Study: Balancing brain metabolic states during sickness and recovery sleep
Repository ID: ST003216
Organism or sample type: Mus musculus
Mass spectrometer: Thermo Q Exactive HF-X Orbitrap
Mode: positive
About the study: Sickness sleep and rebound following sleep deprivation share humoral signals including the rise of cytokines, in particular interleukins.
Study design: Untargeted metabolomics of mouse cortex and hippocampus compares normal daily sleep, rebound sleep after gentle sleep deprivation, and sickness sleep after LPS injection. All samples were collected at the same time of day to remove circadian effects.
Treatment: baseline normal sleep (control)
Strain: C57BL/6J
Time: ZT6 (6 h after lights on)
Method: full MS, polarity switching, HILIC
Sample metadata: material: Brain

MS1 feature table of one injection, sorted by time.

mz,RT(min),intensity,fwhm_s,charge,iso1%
182.9485,9.32,2.1e5,18,-,-
362.9853,9.32,2.1e5,6,-,-
212.1061,9.32,1.5e5,8,-,-
333.9871,9.32,1.5e5,6,-,-
197.1535,9.32,1.4e5,127,-,-
73.0387,9.32,1.3e5,8,-,-
318.1162,9.34,7.3e5,8,-,-
283.1317,9.34,4.4e5,9,-,-
121.0446,9.34,3.3e5,8,-,-
195.1227,9.34,3.2e5,116,-,-
102.0370,9.34,2.4e5,9,-,-
110.0661,9.34,2.0e5,9,-,-
161.0371,9.34,2.0e5,9,-,-
315.0186,9.34,1.9e5,8,-,-
218.0244,9.34,1.6e5,8,-,-
158.0448,9.34,1.4e5,7,-,-
350.8931,9.34,1.4e5,20,-,-
483.1190,9.34,1.3e5,10,-,-
481.1708,9.34,1.3e5,10,-,-
202.0506,9.36,1.4e6,11,-,-
289.1179,9.36,1.1e6,7,-,-
138.0520,9.36,5.0e5,10,-,-
258.1043,9.36,4.0e5,7,-,-
322.8909,9.36,2.7e5,16,-,-
141.0593,9.36,2.1e5,9,-,-
109.0599,9.36,1.7e5,11,-,-
299.0141,9.36,1.7e5,5,-,-
92.0463,9.37,2.1e6,9,-,-
77.0273,9.37,6.3e5,9,-,-
109.0536,9.37,5.0e5,10,-,-
86.0641,9.37,3.1e5,9,-,-
251.0465,9.37,2.6e5,84,-,-
115.1229,9.37,1.8e5,24,-,-
286.0204,9.37,1.6e5,9,-,-
217.0470,9.37,1.4e5,6,-,-
173.1171,9.37,1.2e5,121,-,-
245.1494,9.37,1.2e5,161,-,-
124.0869,9.39,3.4e6,14,-,-
125.0709,9.39,2.1e6,21,-,-
284.2943,9.39,1.7e6,5,-,-
